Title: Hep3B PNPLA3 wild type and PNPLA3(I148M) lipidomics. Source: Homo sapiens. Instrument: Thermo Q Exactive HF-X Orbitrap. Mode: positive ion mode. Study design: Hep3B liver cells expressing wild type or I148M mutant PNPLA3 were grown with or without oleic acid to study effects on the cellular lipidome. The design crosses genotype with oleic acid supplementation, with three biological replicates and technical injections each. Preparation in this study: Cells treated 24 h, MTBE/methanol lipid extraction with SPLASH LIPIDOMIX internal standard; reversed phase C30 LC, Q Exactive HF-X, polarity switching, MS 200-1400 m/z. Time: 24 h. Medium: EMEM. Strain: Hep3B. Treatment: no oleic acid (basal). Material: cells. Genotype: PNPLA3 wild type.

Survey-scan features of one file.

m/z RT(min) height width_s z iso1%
818.646 15.01 6.8e5 7 1 45
745.656 15.03 4.3e6 24 - -
796.666 15.03 1.4e6 7 1 43
828.692 15.04 1.1e6 8 - -
741.613 15.04 6.0e5 5 1 40
714.603 15.06 5.4e6 6 1 48
719.559 15.06 4.2e6 5 1 52
821.651 15.06 2.0e6 11 - -
735.532 15.06 1.5e6 6 1 62
794.568 15.06 9.5e5 7 1 48
697.577 15.06 7.5e5 8 1 41
631.566 15.06 7.4e5 9 1 58
1484.920 15.07 2.5e6 7 1 74
822.637 15.07 2.1e6 17 1 50
1337.867 15.09 1.2e6 6 1 87
1354.894 15.09 7.2e5 6 1 83
804.590 15.10 6.3e6 6 1 48
829.686 15.10 8.4e5 10 - -
818.591 15.12 1.9e6 20 1 54
369.351 15.12 9.2e5 18 1 33
607.470 15.13 4.6e6 6 1 36
1201.991 15.13 1.1e6 8 1 77
1303.821 15.13 8.7e5 6 1 73
848.616 15.13 7.7e5 8 1 63
1155.047 15.15 3.7e6 6 1 81
1150.783 15.15 1.4e6 6 1 58
569.514 15.16 9.5e5 6 1 31
723.510 15.16 7.7e5 16 - -
214.345 15.16 7.3e5 15 - -
830.685 15.16 5.7e5 12 - -
1125.798 15.18 3.6e6 7 1 64
1130.753 15.18 2.0e6 7 1 54
680.481 15.18 1.6e6 22 - -
604.601 15.18 1.2e6 5 1 44
1228.007 15.18 9.6e5 11 1 96
663.453 15.19 3.6e6 23 1 50
595.529 15.19 3.3e6 8 1 35
688.587 15.19 1.3e6 6 - -
679.481 15.19 1.3e6 9 - -
1090.760 15.19 1.0e6 6 1 57
265.253 15.19 9.6e5 9 - -
1233.094 15.21 6.5e6 6 1 78
367.321 15.21 1.1e6 6 1 30
621.545 15.22 3.2e6 8 1 43
668.617 15.22 1.2e6 68 - -
681.484 15.22 7.3e5 15 - -
705.497 15.22 6.5e5 9 1 43
1259.109 15.24 3.0e6 6 1 76
1254.022 15.24 8.4e5 8 1 103
703.655 15.24 5.9e5 60 - -
1264.065 15.25 6.3e6 5 1 88
829.649 15.25 1.5e6 22 1 36
770.650 15.25 1.5e6 7 1 52
846.638 15.25 1.5e6 17 1 54
972.735 15.27 2.4e6 6 1 61
890.663 15.27 1.2e6 16 1 54
1283.112 15.27 8.1e5 4 1 82
752.639 15.27 7.7e5 5 - -
1280.036 15.27 6.2e5 7 1 109
341.305 15.29 6.2e6 5 1 27
798.600 15.29 5.6e6 7 1 52
645.545 15.29 4.7e6 4 1 43
1288.065 15.29 2.7e6 5 1 101
361.274 15.29 1.6e6 5 1 21
627.534 15.29 9.0e5 5 - -
287.237 15.29 6.8e5 5 - -
683.501 15.30 7.4e6 5 1 48
824.615 15.30 4.0e6 7 1 44
828.647 15.30 3.3e6 20 - -
274.274 15.30 2.8e6 363 - -
825.686 15.30 2.1e6 19 - -
836.616 15.30 1.9e6 8 1 52
1262.049 15.30 1.7e6 6 1 80
311.258 15.30 1.2e6 10 1 26
1312.066 15.30 8.3e5 5 1 71
806.607 15.30 7.7e5 11 1 67
892.675 15.30 6.5e5 16 - -
714.602 15.30 6.0e5 7 1 57
552.571 15.32 2.5e6 7 1 47
730.574 15.32 1.4e6 9 1 53
352.246 15.32 7.7e5 29 1 27
826.680 15.33 3.3e6 8 1 53
808.666 15.33 1.3e6 7 1 64
689.588 15.33 8.4e5 9 - -
646.612 15.35 5.5e5 7 1 59
795.636 15.36 7.2e5 19 1 50
1070.328 15.38 2.0e6 5 1 95
688.587 15.38 1.6e6 6 - -
693.543 15.38 1.5e6 5 1 49
822.600 15.39 1.3e6 7 1 57
1005.857 15.39 1.2e6 29 1 70
709.518 15.39 8.4e5 6 1 39
725.687 15.39 8.3e5 27 1 56
1468.925 15.39 6.4e5 7 1 85
707.606 15.41 1.9e6 29 1 55
866.663 15.41 1.3e6 49 - -
1485.952 15.41 9.0e5 7 1 93
744.649 15.42 8.9e5 7 - -
749.606 15.44 1.0e6 5 1 56
747.666 15.47 5.8e5 16 - -
